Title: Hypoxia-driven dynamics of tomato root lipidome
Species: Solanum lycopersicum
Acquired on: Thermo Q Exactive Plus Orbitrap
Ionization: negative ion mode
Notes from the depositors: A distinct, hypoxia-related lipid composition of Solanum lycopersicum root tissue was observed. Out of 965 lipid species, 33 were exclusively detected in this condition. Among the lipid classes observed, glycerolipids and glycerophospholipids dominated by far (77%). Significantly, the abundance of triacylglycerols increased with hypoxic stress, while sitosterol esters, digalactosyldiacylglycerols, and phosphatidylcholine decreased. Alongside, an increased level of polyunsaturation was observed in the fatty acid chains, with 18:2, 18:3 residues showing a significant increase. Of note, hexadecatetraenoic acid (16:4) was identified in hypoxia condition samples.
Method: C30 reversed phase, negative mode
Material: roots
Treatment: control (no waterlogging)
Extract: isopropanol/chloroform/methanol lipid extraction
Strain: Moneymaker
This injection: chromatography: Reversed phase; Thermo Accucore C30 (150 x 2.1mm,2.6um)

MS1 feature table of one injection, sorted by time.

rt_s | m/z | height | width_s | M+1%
61 | 343.2127 | 2.4e5 | 14 | -
61 | 231.1235 | 2.4e5 | 13 | -
61 | 103.0386 | 2.3e5 | 26 | -
61 | 301.1294 | 2.3e5 | 10 | -
61 | 431.2288 | 2.2e5 | 11 | -
61 | 281.1394 | 2.2e5 | 5 | -
61 | 373.1870 | 2.2e5 | 10 | -
61 | 333.1558 | 2.2e5 | 6 | -
61 | 163.0391 | 2.2e5 | 10 | -
61 | 257.0815 | 1.9e5 | 6 | -
61 | 309.1117 | 1.8e5 | 10 | -
61 | 387.2027 | 1.8e5 | 6 | -
61 | 311.1503 | 1.8e5 | 13 | -
61 | 115.0387 | 1.8e5 | 16 | -
61 | 267.1240 | 1.7e5 | 8 | -
61 | 343.1767 | 1.7e5 | 8 | -
61 | 291.1451 | 1.7e5 | 13 | -
61 | 369.1920 | 1.7e5 | 8 | -
61 | 155.1067 | 1.7e5 | 8 | -
61 | 168.0293 | 1.7e5 | 8 | -
61 | 533.2602 | 1.7e5 | 11 | -
61 | 297.1346 | 1.7e5 | 8 | -
61 | 283.1187 | 1.6e5 | 13 | -
61 | 357.1920 | 1.6e5 | 14 | -
61 | 417.1771 | 1.6e5 | 11 | -
61 | 375.2025 | 1.6e5 | 8 | -
61 | 509.2232 | 1.5e5 | 6 | -
61 | 405.1769 | 1.5e5 | 11 | -
61 | 153.0911 | 1.5e5 | 8 | -
61 | 263.1288 | 1.5e5 | 6 | -
61 | 361.1875 | 1.5e5 | 6 | -
61 | 289.1658 | 1.4e5 | 8 | -
61 | 259.1552 | 1.4e5 | 13 | -
61 | 407.1926 | 1.4e5 | 11 | -
61 | 521.2599 | 1.4e5 | 10 | -
61 | 465.2341 | 1.4e5 | 11 | -
61 | 223.0972 | 1.4e5 | 10 | -
61 | 445.2083 | 1.3e5 | 8 | -
61 | 387.1662 | 1.3e5 | 10 | -
61 | 127.0388 | 1.3e5 | 19 | -
61 | 429.2134 | 1.2e5 | 10 | -
61 | 251.1287 | 1.2e5 | 8 | -
61 | 219.1233 | 1.2e5 | 8 | -
61 | 161.0445 | 1.1e5 | 18 | -
61 | 136.0392 | 1.1e5 | 8 | -
63 | 297.1708 | 4.8e5 | 11 | -
63 | 241.0869 | 4.8e5 | 8 | -
63 | 231.1599 | 4.7e5 | 6 | -
63 | 183.1019 | 4.5e5 | 10 | -
63 | 305.1177 | 3.7e5 | 10 | -
63 | 497.2247 | 3.7e5 | 6 | -
63 | 303.1450 | 3.6e5 | 13 | -
63 | 363.1667 | 3.3e5 | 10 | -
63 | 327.1816 | 2.4e5 | 8 | -
63 | 135.0439 | 2.3e5 | 8 | -
63 | 299.1864 | 2.1e5 | 14 | -
63 | 179.0706 | 1.7e5 | 8 | -
63 | 225.0552 | 1.5e5 | 8 | -
63 | 287.1865 | 1.4e5 | 11 | -
63 | 321.1709 | 1.4e5 | 10 | -
63 | 197.1177 | 1.3e5 | 13 | -
63 | 313.2022 | 1.3e5 | 11 | -
63 | 303.1814 | 1.2e5 | 10 | -
63 | 267.0875 | 1.1e5 | 8 | -
64 | 152.0342 | 4.6e5 | 10 | -
64 | 125.0959 | 2.2e5 | 10 | -
64 | 150.0008 | 2.1e5 | 8 | -
64 | 195.1019 | 2.0e5 | 6 | -
64 | 217.1440 | 1.6e5 | 11 | -
64 | 307.1916 | 1.5e5 | 14 | -
64 | 135.0286 | 1.2e5 | 13 | -
64 | 323.1503 | 1.1e5 | 10 | -
66 | 295.1552 | 4.3e5 | 16 | -
66 | 199.1332 | 3.5e5 | 10 | -
66 | 185.1175 | 3.2e5 | 11 | -
66 | 192.1023 | 2.9e5 | 8 | -
66 | 311.1865 | 2.7e5 | 14 | -
66 | 166.0500 | 2.3e5 | 19 | -
66 | 248.1655 | 2.0e5 | 8 | -
66 | 273.1709 | 1.4e5 | 14 | -
66 | 367.2126 | 7.0e4 | 14 | -
66 | 165.9781 | 7.0e4 | 43 | -
67 | 421.2083 | 4.7e5 | 13 | -
67 | 299.1500 | 3.7e5 | 18 | -
67 | 315.1814 | 3.0e5 | 13 | -
67 | 213.1491 | 1.8e5 | 11 | -
67 | 239.0716 | 1.6e5 | 6 | -
67 | 346.2027 | 1.6e5 | 10 | -
67 | 337.1282 | 1.3e5 | 11 | -
67 | 280.0615 | 1.2e5 | 6 | -
67 | 287.2228 | 1.1e5 | 8 | -
67 | 112.9883 | 1.0e5 | 67 | -
67 | 340.2127 | 9.6e4 | 6 | -
67 | 367.1375 | 7.0e4 | 8 | -
67 | 295.1914 | 6.2e4 | 18 | -
69 | 243.1601 | 4.7e5 | 14 | 14
69 | 749.2850 | 3.0e5 | 10 | -
69 | 209.1541 | 2.3e5 | 11 | -
69 | 209.0926 | 2.3e5 | 6 | -
69 | 152.0706 | 2.2e5 | 6 | -
69 | 423.1635 | 2.1e5 | 8 | -
69 | 269.1760 | 1.9e5 | 13 | -
69 | 283.1917 | 1.6e5 | 10 | -
69 | 381.1531 | 1.6e5 | 14 | -
69 | 318.1921 | 1.6e5 | 8 | -
69 | 319.1762 | 1.5e5 | 14 | -
69 | 314.1609 | 1.5e5 | 6 | -
69 | 329.1970 | 1.4e5 | 13 | -
69 | 177.0912 | 1.3e5 | 8 | -
69 | 247.1335 | 1.1e5 | 8 | -
69 | 277.1446 | 1.0e5 | 13 | -
69 | 305.1761 | 5.7e4 | 11 | -
71 | 435.2233 | 4.9e5 | 6 | -
71 | 392.0935 | 4.6e5 | 11 | -
71 | 223.1699 | 4.6e5 | 8 | -
71 | 329.1524 | 4.6e5 | 6 | -
71 | 257.1758 | 3.4e5 | 8 | -
71 | 296.1504 | 3.2e5 | 11 | -
71 | 325.1659 | 2.9e5 | 14 | -
71 | 795.2754 | 2.6e5 | 8 | -
71 | 377.1372 | 2.5e5 | 6 | -
71 | 224.0924 | 2.4e5 | 6 | -
71 | 279.1601 | 2.4e5 | 14 | -
71 | 211.1334 | 2.0e5 | 18 | -
71 | 331.1493 | 1.8e5 | 6 | -
71 | 281.1758 | 1.8e5 | 13 | -
71 | 101.0593 | 1.8e5 | 16 | -
71 | 395.2436 | 1.5e5 | 6 | -
71 | 225.1492 | 1.5e5 | 13 | -
71 | 285.2070 | 1.5e5 | 10 | -
71 | 341.2333 | 1.3e5 | 10 | -
71 | 171.9460 | 1.3e5 | 18 | -
71 | 245.1757 | 1.2e5 | 10 | -
71 | 235.1335 | 1.2e5 | 6 | -
71 | 355.2127 | 1.0e5 | 21 | -
71 | 256.1635 | 8.4e4 | 18 | -
71 | 361.1328 | 7.3e4 | 14 | -
71 | 191.1070 | 6.6e4 | 10 | -
71 | 351.2178 | 6.4e4 | 14 | -
71 | 158.9091 | 6.0e4 | 24 | -
72 | 242.0820 | 4.8e5 | 8 | -
72 | 195.1383 | 4.6e5 | 10 | -
72 | 201.1489 | 4.5e5 | 8 | -
72 | 194.0816 | 4.0e5 | 11 | -
72 | 249.1493 | 3.0e5 | 16 | 19
72 | 313.2384 | 2.3e5 | 24 | -
72 | 349.1092 | 1.8e5 | 5 | -
72 | 271.1916 | 1.5e5 | 18 | -
72 | 357.2284 | 1.4e5 | 14 | -
72 | 339.2328 | 1.1e5 | 19 | -
72 | 229.1805 | 1.1e5 | 10 | -
72 | 511.0961 | 1.1e5 | 6 | -
72 | 154.0623 | 1.1e5 | 10 | -
72 | 116.9016 | 9.8e4 | 11 | -
72 | 422.1041 | 9.7e4 | 6 | -
72 | 297.2071 | 8.0e4 | 16 | -
72 | 158.9676 | 5.9e4 | 13 | -
74 | 168.8353 | 1.1e5 | 10 | -
74 | 172.8293 | 9.7e4 | 6 | -
74 | 364.1765 | 8.4e4 | 6 | -
74 | 130.0497 | 7.9e4 | 11 | -
74 | 137.0344 | 6.9e4 | 8 | -
74 | 162.0761 | 5.8e4 | 55 | -
75 | 239.0670 | 2.0e5 | 22 | -
75 | 170.8323 | 1.7e5 | 13 | -
75 | 243.0327 | 1.3e5 | 11 | -
75 | 428.0695 | 1.2e5 | 10 | -
75 | 288.0309 | 1.0e5 | 11 | -
75 | 134.8640 | 8.8e4 | 8 | -
75 | 293.1008 | 7.3e4 | 14 | -
77 | 225.1128 | 5.4e5 | 16 | 13
77 | 255.1601 | 4.6e5 | 34 | -
77 | 301.1656 | 4.5e5 | 19 | -
77 | 278.0252 | 1.7e5 | 14 | -
77 | 300.0309 | 9.3e4 | 16 | -
77 | 412.0834 | 8.0e4 | 13 | -
77 | 410.1406 | 5.4e4 | 18 | -
79 | 369.1530 | 2.2e5 | 18 | -
79 | 397.1479 | 1.3e5 | 14 | -
79 | 215.1647 | 1.1e5 | 37 | -
79 | 293.1397 | 1.0e5 | 24 | -
79 | 454.1301 | 1.0e5 | 27 | -
79 | 426.1381 | 9.6e4 | 6 | -
79 | 255.0330 | 6.9e4 | 15 | -
79 | 312.1455 | 5.8e4 | 21 | -
80 | 144.9282 | 6.8e4 | 8 | -
80 | 238.1527 | 5.5e4 | 19 | -
80 | 144.8649 | 5.2e4 | 8 | -
82 | 430.1636 | 2.3e5 | 26 | -
82 | 432.1609 | 9.2e4 | 5 | -
82 | 115.9596 | 8.0e4 | 21 | -
82 | 253.1808 | 6.5e4 | 27 | -
82 | 144.9784 | 6.4e4 | 22 | -
82 | 672.3791 | 5.7e4 | 19 | -
84 | 509.1637 | 1.7e5 | 29 | -
84 | 442.1982 | 9.0e4 | 26 | -
84 | 539.1097 | 8.4e4 | 21 | -
84 | 540.1168 | 7.5e4 | 8 | -
84 | 555.1532 | 5.6e4 | 24 | -
85 | 275.1687 | 5.5e4 | 10 | -
